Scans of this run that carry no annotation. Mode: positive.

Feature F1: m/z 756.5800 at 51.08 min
```
93.070;29
95.085;67
109.101;34
121.101;28
146.981;54
184.072;1000
294.314;43
295.318;55
296.321;24
363.288;211
364.291;375
365.294;228
392.292;48
393.294;76
394.297;47
```

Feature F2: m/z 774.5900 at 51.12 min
```
184.067;1000
185.044;68
186.088;25
385.320;54
390.292;165
589.595;21
605.679;31
612.660;23
632.725;32
633.638;298
731.579;149
756.666;28
```

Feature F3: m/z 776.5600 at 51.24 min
```
184.038;346
185.018;42
294.287;20
385.290;357
387.299;50
390.290;120
392.287;1000
591.593;74
635.604;76
732.596;24
733.578;166
758.603;162
```

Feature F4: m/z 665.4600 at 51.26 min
```
184.073;68
327.227;31
440.204;126
441.208;91
495.264;135
496.266;713
497.270;1000
551.330;43
552.329;445
553.332;955
608.391;121
609.394;605
665.456;158
```

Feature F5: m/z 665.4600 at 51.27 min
```
552.359;55
553.364;118
608.458;207
609.416;1000
610.130;42
```

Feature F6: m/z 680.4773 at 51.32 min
```
184.005;151
185.124;94
309.314;43
311.282;121
379.374;26
384.376;25
463.460;39
474.418;32
539.503;32
541.424;26
567.430;47
568.461;106
581.521;27
606.518;33
620.545;30
623.567;139
624.446;1000
644.707;31
645.696;40
662.590;676
663.503;212
672.084;27
```

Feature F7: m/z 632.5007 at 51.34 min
```
264.237;63
265.225;223
266.211;112
291.243;68
293.249;235
294.267;67
321.361;81
341.260;193
342.327;98
347.270;144
349.318;81
391.116;81
447.181;354
503.292;1000
557.646;84
558.829;170
559.478;265
577.424;315
597.391;79
613.696;149
614.699;351
615.485;513
```

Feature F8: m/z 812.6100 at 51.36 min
```
184.005;904
184.961;87
207.918;24
605.611;22
627.577;1000
628.535;64
629.575;23
714.626;20
725.563;26
751.646;25
752.579;246
753.574;124
793.763;21
794.653;38
```

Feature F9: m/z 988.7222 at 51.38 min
```
326.133;420
368.331;260
577.519;247
646.752;748
664.595;256
689.758;476
704.585;309
707.619;237
715.689;491
782.693;203
791.774;167
826.706;395
847.803;294
881.709;283
928.929;166
940.747;171
953.401;238
970.892;1000
971.900;710
972.717;422
975.114;444
978.789;370
```

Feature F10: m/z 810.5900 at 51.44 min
```
184.042;1000
185.039;43
625.598;110
627.598;145
655.621;26
669.606;38
750.630;128
751.593;810
752.535;24
```

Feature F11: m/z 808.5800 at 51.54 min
```
184.023;1000
184.940;41
390.296;30
391.265;47
392.329;21
418.371;25
419.338;21
625.559;123
628.663;62
639.617;56
646.679;31
653.607;22
667.631;119
748.682;40
749.562;690
750.364;36
790.033;21
790.737;48
```

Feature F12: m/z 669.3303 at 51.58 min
```
277.303;59
283.268;108
284.277;27
295.276;917
311.336;101
312.286;28
339.958;296
473.404;41
529.415;87
544.634;53
545.544;77
557.504;95
567.506;22
595.478;106
611.619;27
612.525;129
613.473;1000
614.244;41
650.695;307
651.589;945
652.365;962
660.845;44
```

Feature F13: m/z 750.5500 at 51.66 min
```
184.014;38
266.233;31
359.250;102
361.261;173
364.251;1000
365.280;54
366.274;34
387.284;458
390.282;702
392.297;383
609.571;160
707.564;45
732.581;291
```

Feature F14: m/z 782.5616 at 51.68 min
```
184.003;519
365.275;24
389.385;20
390.285;40
391.321;34
392.307;66
393.357;98
394.285;48
599.551;158
602.634;33
627.592;106
640.719;20
641.612;291
723.531;1000
764.638;40
```

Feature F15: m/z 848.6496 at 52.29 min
```
184.028;1000
185.015;23
526.348;21
549.566;25
577.540;21
663.682;59
707.669;774
788.640;118
789.649;55
831.688;22
```

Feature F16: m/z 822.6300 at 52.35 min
```
184.014;1000
184.923;39
554.381;39
637.655;24
639.578;23
681.629;724
762.550;50
763.617;129
```

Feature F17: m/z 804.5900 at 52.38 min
```
184.031;176
185.013;35
385.286;290
420.341;1000
605.601;86
663.633;37
760.599;56
761.593;31
786.646;148
```

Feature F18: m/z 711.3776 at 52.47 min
```
319.327;229
337.330;1000
340.004;204
655.533;111
693.677;118
694.376;604
```

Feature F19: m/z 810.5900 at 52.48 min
```
184.018;964
185.048;26
537.521;21
625.534;171
627.550;146
629.601;40
630.719;53
641.715;24
648.752;78
655.586;32
669.705;86
750.585;120
751.570;1000
752.560;53
792.615;24
793.578;25
```

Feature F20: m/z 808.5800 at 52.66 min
```
184.008;813
264.194;35
392.284;81
393.293;98
394.275;55
416.310;57
417.364;47
418.345;27
419.411;28
420.285;25
421.388;26
616.626;56
625.496;95
628.628;1000
630.623;107
639.622;71
646.648;433
667.628;232
748.716;26
749.558;553
789.665;30
790.708;94
```

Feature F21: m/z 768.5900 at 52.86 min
```
184.025;163
392.302;43
627.576;1000
628.301;37
709.566;138
725.558;25
```

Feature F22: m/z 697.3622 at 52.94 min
```
305.309;175
323.308;1000
340.022;240
573.640;25
585.540;47
641.516;466
678.950;37
679.734;153
680.398;691
```

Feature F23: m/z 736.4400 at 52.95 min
```
184.019;858
184.994;209
186.028;51
294.281;37
295.321;21
322.004;222
323.003;63
361.384;123
362.373;337
378.324;33
379.399;355
380.391;1000
589.637;22
611.664;53
612.663;45
718.009;24
719.363;619
```

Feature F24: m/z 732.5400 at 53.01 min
```
184.020;787
339.266;151
340.271;264
341.270;145
364.233;115
365.241;146
366.247;80
367.309;22
368.381;42
369.439;31
392.278;632
393.277;1000
394.284;681
591.586;237
714.591;336
```

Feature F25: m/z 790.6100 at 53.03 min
```
184.012;331
185.009;74
186.094;31
605.569;1000
606.255;31
649.560;110
747.548;26
```

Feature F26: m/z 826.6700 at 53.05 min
```
184.015;582
184.989;60
186.047;22
341.335;22
627.575;1000
641.646;59
646.759;55
664.732;32
684.702;24
685.634;175
703.647;21
766.818;22
767.674;104
783.585;135
784.661;40
808.710;355
826.668;32
```

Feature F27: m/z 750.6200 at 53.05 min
```
184.072;1000
185.076;246
186.077;104
```

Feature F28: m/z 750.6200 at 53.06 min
```
184.021;1000
185.007;281
186.004;100
359.239;37
361.280;74
364.257;459
365.270;31
387.282;196
390.268;306
392.293;165
609.555;59
732.529;142
```

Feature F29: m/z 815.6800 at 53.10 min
```
184.003;1000
184.980;207
186.002;48
630.594;36
796.735;91
797.723;186
```

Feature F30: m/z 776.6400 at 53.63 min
```
184.015;1000
185.017;236
186.013;79
385.266;55
390.270;27
392.286;188
652.621;177
758.558;34
```

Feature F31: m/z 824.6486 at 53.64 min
```
184.021;1000
184.878;30
683.648;113
764.588;32
765.596;27
```

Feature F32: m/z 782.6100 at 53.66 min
```
184.009;136
264.225;40
361.250;49
362.253;72
363.250;45
390.274;132
392.269;26
393.308;72
420.321;229
421.313;362
422.323;208
446.343;79
590.611;62
599.538;53
602.599;1000
603.265;35
604.624;104
620.613;431
641.581;219
723.505;319
763.641;24
764.618;131
```

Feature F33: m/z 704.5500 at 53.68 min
```
184.043;274
185.039;39
313.261;187
341.315;48
364.279;198
365.262;59
366.277;37
392.304;1000
563.590;46
686.620;213
```

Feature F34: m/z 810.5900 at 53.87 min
```
184.014;862
184.902;46
537.585;24
625.549;169
626.559;23
627.632;176
628.643;38
629.674;167
630.666;167
641.733;22
647.666;87
648.648;88
669.634;310
750.619;207
751.573;1000
752.590;65
792.731;270
793.632;38
```

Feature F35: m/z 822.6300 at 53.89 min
```
184.038;1000
185.031;47
523.593;22
526.431;25
549.625;37
551.571;26
554.355;26
637.648;50
639.623;38
681.624;735
762.668;32
763.629;457
764.617;57
779.601;48
804.754;26
```

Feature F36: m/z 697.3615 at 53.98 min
```
305.280;164
311.249;27
323.282;1000
339.970;242
529.325;34
573.490;30
641.466;166
678.980;35
680.244;896
```

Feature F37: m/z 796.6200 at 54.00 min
```
184.054;833
185.030;43
613.625;48
616.743;55
634.766;21
655.633;583
736.666;81
737.612;1000
738.314;48
796.618;26
```

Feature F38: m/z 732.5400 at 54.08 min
```
184.034;856
184.905;34
339.276;37
340.303;65
341.276;37
365.285;24
392.320;141
393.303;222
394.300;149
591.616;1000
592.269;40
714.573;90
```

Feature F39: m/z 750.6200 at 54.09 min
```
184.024;1000
185.023;310
186.032;102
359.237;51
361.251;89
364.247;564
365.341;36
387.286;266
390.268;382
392.297;183
609.591;70
626.681;87
707.516;30
732.577;182
```

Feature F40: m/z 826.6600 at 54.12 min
```
184.031;1000
185.038;94
627.583;654
641.698;30
685.675;105
767.584;57
783.646;20
808.774;53
```

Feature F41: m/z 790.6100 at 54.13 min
```
184.027;495
185.010;115
186.014;38
605.582;1000
649.549;114
731.510;30
747.503;31
```

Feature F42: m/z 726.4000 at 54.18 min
```
333.347;89
334.336;267
339.997;190
340.993;53
351.359;357
352.352;1000
362.307;22
363.306;72
364.273;218
365.241;75
366.374;32
390.364;24
585.582;38
666.610;52
667.576;35
682.584;25
683.646;24
707.725;40
708.722;168
709.405;644
```

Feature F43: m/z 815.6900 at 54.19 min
```
184.019;1000
184.974;174
186.040;54
629.594;24
630.609;147
757.648;30
797.764;174
```

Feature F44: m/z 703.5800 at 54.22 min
```
184.029;1000
339.271;92
340.270;110
364.246;401
365.262;375
685.592;259
```

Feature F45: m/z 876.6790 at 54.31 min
```
184.045;1000
577.564;119
592.505;34
603.665;68
605.628;24
691.778;71
735.612;290
745.646;55
794.789;28
858.667;30
859.838;39
```

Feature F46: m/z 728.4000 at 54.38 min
```
333.307;69
334.355;231
335.331;89
337.343;88
339.274;148
340.061;37
341.089;32
341.991;184
343.077;45
351.328;292
352.358;1000
353.362;290
354.376;183
364.404;41
390.241;679
392.290;439
587.640;34
668.540;52
669.569;103
709.932;42
710.718;339
711.421;796
```

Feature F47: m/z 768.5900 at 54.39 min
```
184.009;217
627.550;1000
628.292;32
709.559;115
725.546;30
```

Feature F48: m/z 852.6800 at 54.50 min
```
184.019;566
184.980;55
653.595;77
667.591;24
709.661;68
710.652;121
711.682;1000
721.664;32
793.640;32
794.674;27
835.558;57
```

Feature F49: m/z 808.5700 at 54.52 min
```
184.011;285
262.205;27
363.283;39
390.250;30
420.305;41
421.311;43
422.329;23
446.343;211
616.636;48
625.570;45
628.637;721
630.650;82
646.649;301
667.625;1000
749.554;250
790.646;65
```

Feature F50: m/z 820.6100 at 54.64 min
```
184.015;1000
184.990;68
186.037;40
361.260;45
434.392;28
460.364;319
463.344;32
547.528;21
549.531;65
552.310;38
635.661;78
679.629;238
760.523;35
761.591;158
777.634;26
802.077;44
802.817;57
```

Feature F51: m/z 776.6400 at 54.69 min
```
184.023;1000
185.018;241
186.022;94
385.267;251
387.275;36
390.274;120
392.309;683
577.627;20
591.589;83
633.641;31
634.640;64
635.638;428
652.645;104
733.596;51
758.597;142
```

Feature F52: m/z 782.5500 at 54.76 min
```
183.988;379
363.254;61
364.227;32
390.274;78
391.293;211
392.278;553
393.243;76
394.221;27
420.318;255
421.310;94
422.290;55
446.338;40
599.535;180
602.618;146
620.599;71
627.541;43
641.608;618
723.501;1000
724.485;23
764.614;153
```

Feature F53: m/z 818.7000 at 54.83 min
```
184.017;1000
185.011;302
186.022;151
434.329;41
633.613;91
677.605;27
759.582;69
799.858;36
800.764;105
818.701;48
```

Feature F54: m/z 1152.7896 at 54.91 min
```
648.751;225
649.685;24
666.779;33
810.792;33
911.185;27
972.912;140
989.436;24
990.825;56
1134.865;1000
1135.703;105
```

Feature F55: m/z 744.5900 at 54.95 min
```
184.019;864
184.836;21
339.286;45
353.305;61
364.261;52
367.319;56
378.294;180
392.296;216
406.309;188
420.410;22
480.359;21
504.372;57
603.578;1000
604.604;21
726.649;102
```

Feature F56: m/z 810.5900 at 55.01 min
```
184.016;787
185.131;24
392.270;69
393.280;84
394.313;46
417.392;26
418.347;45
419.395;29
447.375;28
625.552;183
626.658;28
627.577;157
629.746;60
630.644;98
647.702;24
648.736;59
669.648;167
750.636;371
751.570;1000
752.568;53
792.702;153
793.653;38
```

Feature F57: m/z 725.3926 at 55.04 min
```
333.349;200
340.006;176
351.351;1000
364.265;35
365.284;25
708.328;515
```

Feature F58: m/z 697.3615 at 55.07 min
```
305.324;162
323.315;1000
339.977;212
529.428;21
573.614;35
623.561;20
641.518;141
678.870;57
679.716;236
680.375;717
```

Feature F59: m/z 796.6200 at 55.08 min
```
184.030;1000
185.033;45
459.272;27
613.620;39
616.630;198
634.664;81
641.695;21
655.632;835
736.618;57
737.603;731
738.566;46
753.567;138
778.670;28
779.542;59
```

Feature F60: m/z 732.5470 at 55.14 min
```
183.994;1000
340.279;25
392.290;65
393.291;103
394.291;75
591.577;268
714.660;39
```

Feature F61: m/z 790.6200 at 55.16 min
```
183.982;829
184.964;121
185.969;31
605.564;1000
649.527;113
731.548;25
747.470;28
790.618;24
```

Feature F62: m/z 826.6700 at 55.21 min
```
184.015;320
627.570;214
683.663;44
684.704;104
685.646;1000
686.371;33
```

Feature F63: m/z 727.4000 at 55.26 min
```
152.967;28
311.334;20
333.398;207
340.005;120
340.917;69
342.002;103
351.328;762
352.318;424
353.346;514
361.374;21
362.259;29
364.269;304
365.242;96
366.433;25
390.307;48
546.895;23
586.671;63
667.697;22
668.658;354
671.640;79
709.604;233
710.416;1000
```

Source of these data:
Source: Homo sapiens
Instrument: LTQ Orbitrap Velos
Preparation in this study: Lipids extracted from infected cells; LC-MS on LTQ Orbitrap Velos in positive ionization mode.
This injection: time: 36 h post-infection; method: lipidomics, positive ionization, LTQ Orbitrap Velos; dose: MOI 5; treatment: icSARS-CoV delta ORF6 mutant infection; strain: 2B4; material: cells
Data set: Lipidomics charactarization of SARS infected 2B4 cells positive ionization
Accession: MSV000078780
